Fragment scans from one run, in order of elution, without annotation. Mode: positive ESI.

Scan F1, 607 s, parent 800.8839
[800.884,100]
[799.238,58]
[798.902,71]
[798.561,50]
[797.850,35]
[797.588,31]
[796.563,34]
[783.874,32]
[783.536,39]
[759.532,34]
[744.504,37]
[738.511,27]
[553.370,35]
[429.290,50]
[409.270,35]
[226.957,31]
[206.140,28]
[203.127,41]
[175.132,30]
[169.084,27]
[157.124,29]
[117.091,40]
[99.081,42]
[87.037,33]
[81.033,39]

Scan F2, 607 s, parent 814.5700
[812.946,38]
[812.775,39]
[812.593,93]
[812.075,100]
[811.517,37]
[810.544,35]
[791.515,28]
[764.539,31]
[762.899,33]
[751.513,24]
[749.389,25]
[738.480,29]
[716.472,27]
[685.384,25]
[679.463,25]
[667.459,52]
[586.404,25]
[536.272,24]
[337.103,40]
[295.694,25]
[277.211,25]
[233.176,33]
[229.142,25]
[226.955,27]
[186.128,24]
[175.142,33]
[115.115,30]
[87.042,44]

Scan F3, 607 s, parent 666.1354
[666.144,98]
[621.420,90]
[563.380,69]
[554.366,35]
[525.352,43]
[505.334,86]
[496.837,43]
[496.330,53]
[467.308,75]
[447.291,100]
[438.290,60]
[409.269,63]
[389.252,83]
[380.247,53]
[371.240,36]
[344.903,41]
[306.207,41]
[305.873,71]
[302.213,38]
[273.190,42]
[267.177,71]
[247.832,68]
[244.168,47]
[186.126,42]
[175.133,44]
[157.122,52]
[117.091,68]
[99.080,40]

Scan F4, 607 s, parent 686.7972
[686.805,100]
[685.152,8]
[685.064,6]
[684.826,9]
[684.482,11]
[684.437,5]
[683.540,6]
[683.513,5]
[683.451,12]
[683.403,5]
[672.548,5]
[668.129,13]
[667.795,34]
[667.456,33]
[621.424,6]
[563.367,5]
[505.336,5]
[496.380,5]
[337.102,5]
[282.267,5]
[267.176,5]
[233.172,7]
[227.818,5]
[215.142,7]
[175.129,5]
[117.091,10]
[99.080,8]
[87.045,7]

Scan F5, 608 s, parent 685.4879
[683.954,45]
[679.467,34]
[677.466,36]
[668.107,34]
[667.784,100]
[667.434,51]
[665.480,26]
[638.278,28]
[563.352,26]
[503.320,27]
[447.292,27]
[438.289,35]
[389.253,33]
[364.249,35]
[355.883,30]
[337.109,29]
[291.219,27]
[273.221,26]
[231.179,31]
[186.125,37]
[175.133,60]
[157.103,33]
[117.090,35]
[87.044,28]

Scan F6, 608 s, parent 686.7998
[686.802,100]
[684.819,6]
[684.443,6]
[683.955,5]
[679.824,5]
[677.459,5]
[668.460,8]
[668.125,9]
[667.867,4]
[667.781,23]
[667.461,26]
[555.384,4]
[505.339,6]
[467.307,7]
[447.294,8]
[438.805,4]
[402.961,5]
[383.260,4]
[337.102,6]
[325.226,9]
[244.166,4]
[186.125,8]
[115.075,5]
[81.028,8]

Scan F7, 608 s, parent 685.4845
[683.445,77]
[683.414,63]
[682.533,55]
[668.445,61]
[668.109,53]
[667.786,86]
[667.452,97]
[621.422,100]
[601.385,53]
[563.377,56]
[554.371,87]
[495.329,57]
[445.273,70]
[437.789,77]
[381.296,59]
[365.138,66]
[341.156,60]
[337.105,57]
[331.205,64]
[305.868,70]
[267.179,70]
[247.835,86]
[215.140,82]
[117.092,56]
[99.078,53]

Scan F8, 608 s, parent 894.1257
[894.117,100]
[892.156,7]
[891.638,13]
[891.139,15]
[877.416,5]
[854.571,6]
[841.583,10]
[799.613,8]
[783.536,6]
[778.883,7]
[686.156,5]
[668.005,5]
[667.788,5]
[641.441,5]
[557.386,5]
[471.314,5]
[467.800,5]
[447.285,7]
[429.270,6]
[418.791,5]
[337.109,7]
[312.226,6]
[293.201,6]
[229.142,7]
[206.139,5]
[203.131,11]
[157.119,5]
[101.106,5]

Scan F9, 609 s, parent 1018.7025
[1018.707,100]
[1017.158,5]
[1016.751,11]
[1016.236,10]
[1015.695,9]
[1015.225,12]
[1015.169,4]
[1014.248,4]
[1014.153,4]
[1007.763,5]
[1000.935,4]
[990.691,9]
[990.200,20]
[990.127,9]
[989.694,26]
[988.645,5]
[928.024,5]
[868.039,5]
[789.566,4]
[680.460,4]
[679.463,5]
[607.321,4]
[563.371,4]
[535.401,4]
[337.106,5]
[207.990,4]
[204.995,4]
[87.043,10]

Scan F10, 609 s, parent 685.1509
[685.156,81]
[683.440,85]
[681.468,46]
[679.452,91]
[667.790,65]
[667.461,48]
[505.321,46]
[487.326,62]
[447.314,66]
[438.290,62]
[409.268,81]
[366.139,84]
[351.226,48]
[339.729,48]
[337.106,49]
[302.709,48]
[291.215,52]
[272.184,62]
[267.176,100]
[255.157,45]
[186.120,83]
[175.134,56]
[159.143,64]
[157.119,68]
[117.089,45]

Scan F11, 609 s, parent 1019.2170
[1019.214,100]
[1017.696,49]
[1017.611,6]
[1017.441,5]
[1017.270,11]
[1017.156,4]
[1016.736,24]
[1016.221,14]
[1015.727,9]
[1015.211,7]
[1014.707,6]
[995.148,5]
[991.191,5]
[990.684,4]
[990.196,14]
[989.689,10]
[979.655,4]
[930.626,5]
[892.529,4]
[853.593,6]
[795.532,6]
[777.538,4]
[679.460,6]
[621.424,4]
[346.057,4]
[233.167,6]
[212.953,4]
[87.046,8]

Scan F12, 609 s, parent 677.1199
[677.127,16]
[675.530,2]
[675.438,3]
[631.401,2]
[389.252,3]
[366.138,17]
[365.138,100]
[338.105,10]
[337.105,55]
[117.093,2]

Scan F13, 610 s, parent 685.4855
[683.867,43]
[683.494,37]
[683.445,37]
[683.124,64]
[679.462,48]
[667.787,58]
[621.421,34]
[561.356,45]
[505.340,39]
[496.324,41]
[438.295,37]
[409.762,34]
[409.263,42]
[367.139,49]
[344.896,56]
[331.216,51]
[325.220,54]
[306.210,63]
[286.858,33]
[267.176,73]
[233.995,33]
[233.172,51]
[215.147,42]
[176.145,33]
[175.132,66]
[157.115,34]
[117.090,100]
[99.079,61]

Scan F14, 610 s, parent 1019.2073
[1019.212,100]
[1017.694,31]
[1017.237,12]
[1016.715,14]
[1016.224,20]
[1015.752,4]
[1015.709,5]
[1015.523,3]
[1015.208,10]
[994.668,5]
[990.675,3]
[990.632,4]
[990.179,7]
[989.684,10]
[989.155,4]
[932.194,3]
[813.600,3]
[795.556,3]
[737.517,3]
[735.472,3]
[603.424,3]
[534.910,4]
[520.025,3]
[505.335,3]
[331.215,3]
[99.080,5]
[87.043,4]
[81.035,3]

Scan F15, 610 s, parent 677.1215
[677.122,16]
[675.467,3]
[673.814,2]
[447.294,2]
[366.139,21]
[365.136,100]
[338.110,3]
[337.105,42]
[337.044,3]
[175.132,2]
[99.080,3]

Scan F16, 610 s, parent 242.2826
[242.285,100]
[231.905,4]
[228.891,5]
[175.036,5]
[153.991,6]
[85.100,7]

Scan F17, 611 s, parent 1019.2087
[1019.208,100]
[1017.701,38]
[1017.489,2]
[1017.234,14]
[1016.726,25]
[1016.630,3]
[1016.220,18]
[1016.050,3]
[1015.701,13]
[1015.365,2]
[1015.200,7]
[1014.784,2]
[995.195,3]
[994.667,2]
[990.683,3]
[990.205,6]
[989.684,3]
[971.693,3]
[969.667,4]
[911.622,3]
[911.139,2]
[853.574,4]
[795.566,2]
[795.521,3]
[737.498,4]
[563.370,2]
[331.228,2]
[87.043,5]

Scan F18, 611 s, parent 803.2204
[803.220,100]
[801.574,41]
[801.224,31]
[800.875,37]
[800.637,8]
[800.558,46]
[799.912,8]
[799.640,8]
[799.250,8]
[796.560,8]
[786.876,10]
[783.880,14]
[783.535,18]
[765.520,10]
[735.498,9]
[641.417,7]
[583.388,9]
[554.871,9]
[465.284,8]
[447.307,9]
[387.240,8]
[235.161,9]
[229.136,8]
[226.948,7]
[186.125,7]
[175.136,8]
[99.078,14]
[87.043,23]

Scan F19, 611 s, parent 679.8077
[678.119,3]
[677.799,4]
[677.503,5]
[677.448,14]
[677.409,15]
[677.348,2]
[677.127,16]
[676.783,15]
[676.446,4]
[663.451,3]
[563.389,2]
[505.343,2]
[467.307,3]
[447.290,6]
[387.231,2]
[367.145,2]
[366.141,22]
[365.134,100]
[351.231,3]
[338.109,12]
[337.106,42]
[302.212,3]
[267.178,3]
[248.160,2]
[247.830,2]
[175.135,3]
[117.092,3]

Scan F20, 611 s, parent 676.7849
[676.788,18]
[632.399,2]
[631.397,4]
[612.421,2]
[475.278,2]
[367.140,4]
[366.137,17]
[366.096,2]
[365.135,100]
[338.109,9]
[337.105,59]
[257.147,2]
[175.130,2]
[117.088,4]
[81.029,2]

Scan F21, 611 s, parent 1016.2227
[1016.227,100]
[1013.721,18]
[1012.733,18]
[1012.187,20]
[990.579,16]
[990.188,16]
[969.712,16]
[931.121,27]
[911.616,17]
[853.571,24]
[803.883,17]
[795.537,29]
[687.134,18]
[680.472,18]
[679.467,40]
[621.410,37]
[620.418,17]
[563.374,43]
[506.337,25]
[389.260,17]
[320.228,16]
[313.199,17]
[197.118,15]
[157.122,28]
[117.089,37]
[115.076,27]
[99.080,30]
[87.045,25]

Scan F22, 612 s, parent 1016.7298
[1016.732,100]
[1015.202,49]
[1014.747,14]
[1014.246,15]
[1013.232,12]
[1012.741,23]
[995.184,18]
[994.679,16]
[969.672,23]
[911.635,20]
[853.576,15]
[796.559,15]
[795.537,28]
[737.496,16]
[679.458,18]
[622.436,17]
[621.420,13]
[564.376,10]
[563.376,24]
[505.329,11]
[447.291,19]
[271.137,9]
[215.148,13]
[203.123,9]
[117.095,11]
[99.080,12]
[87.043,25]
[81.033,20]

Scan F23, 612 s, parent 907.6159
[907.618,100]
[905.639,32]
[905.353,5]
[905.139,17]
[905.087,5]
[904.627,9]
[904.561,5]
[904.123,10]
[903.620,15]
[903.123,12]
[896.191,5]
[885.117,8]
[874.113,5]
[863.561,12]
[667.442,5]
[616.064,5]
[506.363,6]
[496.834,5]
[337.104,5]
[336.860,5]
[331.207,5]
[300.199,5]
[252.884,5]
[233.173,7]
[186.120,4]
[157.124,10]
[117.094,5]
[81.030,7]

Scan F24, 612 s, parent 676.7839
[676.784,22]
[675.133,3]
[673.442,5]
[673.118,3]
[663.455,3]
[467.309,6]
[447.290,4]
[438.292,3]
[437.277,3]
[409.268,3]
[366.141,12]
[365.220,3]
[365.137,100]
[365.084,4]
[365.033,3]
[339.111,3]
[338.111,3]
[337.106,60]
[282.188,3]
[273.182,3]
[258.176,2]
[247.829,3]
[247.160,3]
[244.166,3]
[206.133,3]
[175.122,2]
[157.124,2]
[117.092,4]

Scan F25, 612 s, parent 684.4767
[679.463,35]
[677.441,26]
[661.444,23]
[621.419,34]
[563.368,25]
[554.374,26]
[545.363,26]
[505.334,33]
[496.834,38]
[467.312,43]
[447.297,46]
[389.258,28]
[367.139,23]
[366.145,51]
[365.140,45]
[363.915,29]
[337.108,32]
[305.872,25]
[302.214,41]
[273.187,33]
[247.829,32]
[233.175,26]
[215.146,26]
[186.125,47]
[117.092,100]
[99.081,33]
[87.041,39]
[81.029,28]

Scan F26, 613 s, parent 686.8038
[686.802,100]
[685.151,7]
[684.804,2]
[684.468,4]
[680.468,2]
[679.468,3]
[563.381,3]
[525.352,2]
[505.336,3]
[447.300,2]
[438.290,3]
[409.272,2]
[389.254,3]
[380.248,2]
[344.900,3]
[331.225,2]
[305.870,4]
[286.860,2]
[267.177,5]
[247.832,4]
[244.165,3]
[233.176,4]
[215.146,3]
[186.123,3]
[117.091,6]
[101.095,3]
[87.042,2]
[81.031,4]

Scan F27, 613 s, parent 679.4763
[677.794,7]
[677.456,11]
[677.415,12]
[677.123,25]
[676.792,17]
[631.399,3]
[621.416,3]
[563.377,3]
[554.869,2]
[525.854,2]
[505.332,3]
[496.833,3]
[409.269,3]
[367.145,3]
[366.139,21]
[365.136,100]
[338.105,6]
[337.104,38]
[305.873,3]
[267.177,5]
[248.168,3]
[247.831,3]
[247.157,2]
[244.169,3]
[233.177,3]
[206.143,2]
[117.090,4]
[81.031,3]

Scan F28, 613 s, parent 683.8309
[680.474,25]
[680.139,30]
[679.466,53]
[621.421,36]
[563.373,29]
[505.333,25]
[496.327,36]
[467.816,31]
[467.308,28]
[447.294,60]
[438.287,32]
[409.770,28]
[409.259,26]
[389.252,29]
[380.241,29]
[367.144,29]
[366.140,100]
[365.138,61]
[338.106,36]
[337.106,42]
[331.228,36]
[273.189,36]
[267.175,34]
[233.173,25]
[186.125,36]
[117.089,55]
[99.079,56]
[87.043,23]

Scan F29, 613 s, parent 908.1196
[908.118,100]
[906.285,7]
[906.141,16]
[905.642,26]
[905.301,6]
[905.139,22]
[904.659,11]
[904.610,5]
[904.158,11]
[903.652,15]
[901.642,5]
[885.102,10]
[884.602,6]
[873.098,4]
[872.558,7]
[863.830,5]
[863.568,6]
[809.473,5]
[739.557,5]
[641.439,6]
[611.905,4]
[597.372,5]
[490.217,4]
[438.290,5]
[293.209,4]
[242.283,6]
[177.098,5]
[157.126,10]

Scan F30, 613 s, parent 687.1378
[687.138,100]
[685.435,13]
[685.155,5]
[684.464,2]
[680.459,2]
[679.812,2]
[679.458,4]
[621.424,2]
[563.380,2]
[505.335,2]
[447.291,3]
[438.293,2]
[409.263,2]
[389.254,2]
[325.219,3]
[305.873,2]
[273.182,2]
[267.177,4]
[247.828,2]
[244.171,2]
[233.173,2]
[215.143,2]
[186.126,3]
[175.132,3]
[157.123,2]
[117.091,3]
[99.080,2]
[87.042,2]

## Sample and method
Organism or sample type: Homo sapiens
MS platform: maXis
Preparation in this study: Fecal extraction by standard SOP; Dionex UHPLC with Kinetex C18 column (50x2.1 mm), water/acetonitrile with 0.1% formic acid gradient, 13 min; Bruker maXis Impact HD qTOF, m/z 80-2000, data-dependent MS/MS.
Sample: material: feces
Study: Danone fermentation study
